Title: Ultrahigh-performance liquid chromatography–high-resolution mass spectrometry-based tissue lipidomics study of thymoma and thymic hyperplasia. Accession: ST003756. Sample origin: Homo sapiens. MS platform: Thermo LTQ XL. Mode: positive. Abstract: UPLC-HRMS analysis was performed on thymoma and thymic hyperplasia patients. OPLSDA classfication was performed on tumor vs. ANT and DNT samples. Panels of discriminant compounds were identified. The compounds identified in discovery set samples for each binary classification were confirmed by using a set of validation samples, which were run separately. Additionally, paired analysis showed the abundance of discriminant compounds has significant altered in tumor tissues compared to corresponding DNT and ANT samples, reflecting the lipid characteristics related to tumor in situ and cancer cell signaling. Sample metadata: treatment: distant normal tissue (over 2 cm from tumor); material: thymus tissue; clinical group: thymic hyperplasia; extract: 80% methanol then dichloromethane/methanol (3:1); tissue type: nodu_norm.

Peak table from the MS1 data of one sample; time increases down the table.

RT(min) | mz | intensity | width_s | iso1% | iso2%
9.17 | 430.395 | 3.2e3 | 22 | - | -
9.17 | 787.649 | 2.7e3 | 11 | - | -
9.17 | 129.102 | 2.7e3 | 17 | - | -
9.18 | 429.378 | 4.6e3 | 18 | - | -
9.18 | 168.016 | 2.7e3 | 11 | - | -
9.22 | 171.067 | 3.9e3 | 60 | - | -
9.22 | 384.322 | 3.1e3 | 14 | - | -
9.24 | 776.558 | 4.4e4 | 13 | 47 | 8
9.24 | 118.122 | 3.2e3 | 20 | - | -
9.25 | 384.336 | 1.7e4 | 18 | 31 | -
9.25 | 714.543 | 1.7e4 | 12 | 42 | -
9.25 | 429.392 | 1.4e4 | 21 | 22 | -
9.25 | 429.396 | 1.4e4 | 8 | 22 | -
9.25 | 786.571 | 1.2e4 | 15 | 54 | -
9.25 | 338.329 | 6.7e3 | 7 | - | -
9.25 | 754.564 | 5.9e3 | 15 | - | -
9.25 | 430.420 | 4.6e3 | 21 | - | -
9.25 | 209.154 | 3.6e3 | 19 | - | -
9.27 | 552.534 | 5.2e3 | 12 | 42 | -
9.27 | 808.595 | 2.7e3 | 8 | - | -
9.29 | 719.577 | 3.0e4 | 18 | 22 | -
9.29 | 338.332 | 4.8e3 | 27 | - | -
9.29 | 429.367 | 3.3e3 | 28 | - | -
9.30 | 145.017 | 3.1e3 | 75 | - | -
9.30 | 158.118 | 2.8e3 | 46 | - | -
9.32 | 522.609 | 2.8e3 | 5 | - | -
9.34 | 712.233 | 7.8e3 | 12 | 55 | 47
9.34 | 200.146 | 4.5e3 | 12 | - | -
9.36 | 688.197 | 1.1e4 | 10 | 35 | -
9.36 | 745.612 | 7.9e3 | 8 | - | -
9.36 | 766.534 | 4.7e3 | 13 | - | -
9.36 | 820.619 | 4.2e3 | 21 | - | -
9.36 | 178.037 | 3.9e3 | 16 | - | -
9.36 | 771.575 | 3.3e3 | 12 | - | -
9.36 | 117.146 | 3.0e3 | 14 | - | -
9.36 | 139.123 | 3.0e3 | 9 | - | -
9.36 | 809.651 | 2.9e3 | 13 | - | -
9.37 | 794.604 | 3.2e4 | 14 | 52 | -
9.37 | 748.584 | 2.2e4 | 15 | 42 | 11
9.37 | 905.934 | 1.1e4 | 16 | 69 | -
9.37 | 838.631 | 5.9e3 | 24 | - | -
9.37 | 812.649 | 2.9e3 | 13 | - | -
9.37 | 618.372 | 2.9e3 | 6 | - | -
9.39 | 200.142 | 6.9e3 | 29 | - | -
9.39 | 157.134 | 6.5e3 | 11 | - | -
9.39 | 779.575 | 4.8e3 | 15 | - | -
9.39 | 188.128 | 3.2e3 | 7 | - | -
9.39 | 603.511 | 2.9e3 | 38 | - | -
9.41 | 198.272 | 1.0e4 | 12 | - | -
9.41 | 429.372 | 4.4e3 | 34 | - | -
9.41 | 747.599 | 3.4e3 | 13 | - | -
9.41 | 966.198 | 3.3e3 | 14 | - | -
9.41 | 767.539 | 3.1e3 | 5 | - | -
9.41 | 232.050 | 2.7e3 | 72 | - | -
9.42 | 338.324 | 6.0e3 | 12 | - | -
9.42 | 791.561 | 5.3e3 | 23 | - | -
9.42 | 813.641 | 4.4e3 | 5 | - | -
9.42 | 272.938 | 3.4e3 | 37 | - | -
9.42 | 339.335 | 3.0e3 | 26 | - | -
9.42 | 229.199 | 2.9e3 | 45 | - | -
9.44 | 678.566 | 1.9e4 | 12 | 34 | 10
9.44 | 745.617 | 4.9e3 | 8 | - | -
9.44 | 603.501 | 3.5e3 | 13 | - | -
9.46 | 650.534 | 1.6e4 | 12 | 32 | -
9.47 | 384.337 | 1.0e4 | 37 | - | -
9.49 | 338.335 | 4.5e3 | 11 | - | -
9.49 | 431.383 | 3.8e3 | 16 | - | -
9.49 | 142.026 | 3.4e3 | 8 | - | -
9.49 | 618.362 | 2.7e3 | 9 | - | -
9.51 | 775.603 | 1.5e4 | 21 | 26 | -
9.51 | 772.609 | 4.7e3 | 20 | - | -
9.52 | 100.075 | 3.6e3 | 14 | - | -
9.52 | 284.331 | 2.8e3 | 34 | - | -
9.56 | 774.600 | 3.9e4 | 20 | - | -
9.56 | 157.133 | 7.9e3 | 31 | - | -
9.56 | 824.615 | 2.9e3 | 18 | - | -
9.59 | 429.426 | 7.5e3 | 15 | - | -
9.59 | 166.086 | 3.6e3 | 12 | - | -
9.61 | 676.550 | 1.2e4 | 21 | - | -
9.61 | 790.557 | 7.7e3 | 35 | - | -
9.61 | 124.039 | 3.3e3 | 49 | - | -
9.61 | 486.470 | 3.0e3 | 28 | - | -
9.63 | 182.165 | 8.3e3 | 17 | - | -
9.63 | 383.399 | 4.1e3 | 49 | - | -
9.65 | 429.417 | 1.6e4 | 41 | 18 | -
9.65 | 704.582 | 1.5e4 | 23 | - | -
9.65 | 198.274 | 8.5e3 | 19 | - | -
9.65 | 118.122 | 4.2e3 | 15 | - | -
9.65 | 113.071 | 3.1e3 | 14 | - | -
9.65 | 181.101 | 2.9e3 | 29 | - | -
9.66 | 200.147 | 3.4e3 | 16 | - | -
9.66 | 161.071 | 3.4e3 | 6 | - | -
9.68 | 677.553 | 5.3e3 | 17 | - | -
9.68 | 117.102 | 2.9e3 | 36 | - | -
9.70 | 705.584 | 6.9e3 | 15 | 30 | -
9.70 | 662.571 | 3.7e3 | 14 | - | -
9.71 | 466.497 | 8.5e3 | 11 | 31 | -
9.71 | 339.336 | 2.9e3 | 9 | - | -
9.73 | 634.539 | 1.0e4 | 16 | 35 | -
9.73 | 200.144 | 5.4e3 | 11 | - | -
9.73 | 550.627 | 3.6e3 | 18 | - | -
9.75 | 385.343 | 5.6e3 | 16 | - | -
9.75 | 151.061 | 2.9e3 | 53 | - | -
9.77 | 754.575 | 3.3e3 | 18 | - | -
9.77 | 429.364 | 3.0e3 | 21 | - | -
9.77 | 688.203 | 2.8e3 | 31 | - | -
9.78 | 384.335 | 1.0e4 | 20 | - | -
9.80 | 385.339 | 4.6e3 | 29 | - | -
9.80 | 430.399 | 3.1e3 | 16 | - | -
9.80 | 192.138 | 2.7e3 | 19 | - | -
9.82 | 584.524 | 1.7e4 | 15 | 33 | -
9.82 | 798.626 | 3.8e3 | 23 | - | -
9.84 | 660.555 | 1.3e4 | 14 | 43 | -
9.84 | 109.076 | 7.0e3 | 9 | - | -
9.84 | 822.635 | 4.6e3 | 20 | - | -
9.85 | 338.332 | 6.3e3 | 21 | - | -
9.85 | 596.596 | 6.1e3 | 15 | 37 | -
9.85 | 384.372 | 4.1e3 | 15 | - | -
9.87 | 796.620 | 2.8e4 | 18 | 47 | -
9.87 | 688.586 | 5.3e3 | 18 | - | -
9.89 | 612.555 | 1.0e4 | 14 | 38 | -
9.89 | 794.567 | 9.7e3 | 14 | - | -
9.89 | 429.391 | 9.3e3 | 45 | - | -
9.89 | 589.479 | 5.1e3 | 8 | - | -
9.89 | 698.593 | 4.1e3 | 11 | - | -
9.89 | 524.539 | 2.9e3 | 21 | - | -
9.91 | 746.570 | 4.6e3 | 6 | - | -
9.92 | 338.322 | 5.3e3 | 15 | - | -
9.92 | 213.005 | 3.7e3 | 7 | - | -
9.92 | 384.376 | 3.6e3 | 17 | - | -
9.92 | 966.234 | 3.1e3 | 18 | - | -
9.94 | 773.623 | 1.3e4 | 17 | - | -
9.94 | 279.094 | 3.1e3 | 132 | - | -
9.96 | 738.624 | 2.9e3 | 37 | - | -
9.98 | 384.323 | 4.6e3 | 26 | - | -
9.99 | 676.527 | 3.2e3 | 15 | - | -
9.99 | 265.144 | 2.7e3 | 55 | - | -
10.01 | 212.149 | 4.5e3 | 21 | - | -
10.03 | 429.419 | 1.2e4 | 58 | 25 | -
10.03 | 200.142 | 6.5e3 | 16 | - | -
10.03 | 339.333 | 4.7e3 | 20 | - | -
10.03 | 429.449 | 4.1e3 | 27 | - | -
10.03 | 133.105 | 3.0e3 | 42 | - | -
10.04 | 384.337 | 1.3e4 | 22 | - | -
10.04 | 752.526 | 5.7e3 | 12 | - | -
10.04 | 488.393 | 3.0e3 | 107 | - | -
10.06 | 767.686 | 1.2e4 | 23 | 49 | 14
10.06 | 429.426 | 6.2e3 | 17 | - | -
10.06 | 384.369 | 5.0e3 | 20 | - | -
10.06 | 780.593 | 2.7e3 | 7 | - | -
10.08 | 800.615 | 8.5e3 | 20 | - | -
10.08 | 723.495 | 4.6e3 | 13 | - | -
10.08 | 429.367 | 4.3e3 | 10 | - | -
10.08 | 868.526 | 4.1e3 | 9 | - | -
10.08 | 707.520 | 4.0e3 | 13 | - | -
10.08 | 428.384 | 3.7e3 | 24 | - | -
10.08 | 724.533 | 3.5e3 | 10 | - | -
10.08 | 158.118 | 3.1e3 | 6 | - | -
10.08 | 384.313 | 3.0e3 | 26 | - | -
10.08 | 380.316 | 3.0e3 | 52 | - | -
10.10 | 550.555 | 1.1e4 | 10 | 33 | -
10.10 | 774.538 | 6.4e3 | 16 | - | -
10.10 | 724.525 | 6.0e3 | 11 | - | -
10.10 | 789.667 | 5.0e3 | 13 | 45 | -
10.10 | 393.290 | 2.8e3 | 30 | - | -
10.10 | 294.982 | 2.8e3 | 63 | - | -
10.11 | 111.091 | 3.8e4 | 299 | - | -
10.11 | 429.396 | 1.5e4 | 21 | 29 | -
10.13 | 200.144 | 6.9e3 | 16 | - | -
10.13 | 338.327 | 6.7e3 | 10 | - | -
10.13 | 429.441 | 5.5e3 | 4 | - | -
10.13 | 572.440 | 5.3e3 | 20 | 35 | -
10.13 | 752.594 | 4.5e3 | 7 | - | -
10.13 | 338.335 | 4.5e3 | 11 | - | -
10.13 | 800.564 | 4.1e3 | 26 | - | -
10.13 | 801.618 | 3.8e3 | 34 | - | -
10.13 | 161.071 | 3.7e3 | 32 | - | -
10.13 | 956.502 | 3.5e3 | 10 | - | -
10.13 | 966.245 | 3.2e3 | 15 | - | -
10.13 | 676.530 | 3.1e3 | 11 | - | -
10.13 | 775.617 | 2.7e3 | 13 | - | -
10.15 | 752.589 | 8.5e3 | 12 | 44 | -
10.15 | 732.603 | 8.1e3 | 10 | - | -
10.15 | 752.532 | 6.4e3 | 8 | - | -
10.15 | 796.632 | 5.4e3 | 13 | - | -
10.15 | 385.359 | 5.2e3 | 9 | - | -
10.15 | 775.542 | 4.3e3 | 11 | - | -
10.16 | 338.333 | 5.2e3 | 12 | - | -
10.16 | 455.420 | 2.9e3 | 48 | - | -
10.18 | 838.631 | 3.0e4 | 19 | 51 | 13
10.18 | 429.445 | 5.1e3 | 19 | - | -
10.18 | 668.620 | 3.0e3 | 10 | - | -
10.20 | 178.159 | 3.1e3 | 63 | - | -
10.23 | 200.145 | 6.2e3 | 8 | - | -
10.23 | 384.372 | 4.3e3 | 12 | - | -
10.23 | 732.552 | 3.8e3 | 22 | - | -
10.23 | 296.186 | 3.1e3 | 155 | - | -
10.27 | 151.035 | 1.2e4 | 44 | - | -
10.28 | 429.367 | 4.0e3 | 12 | - | -
10.30 | 142.026 | 3.3e3 | 25 | - | -
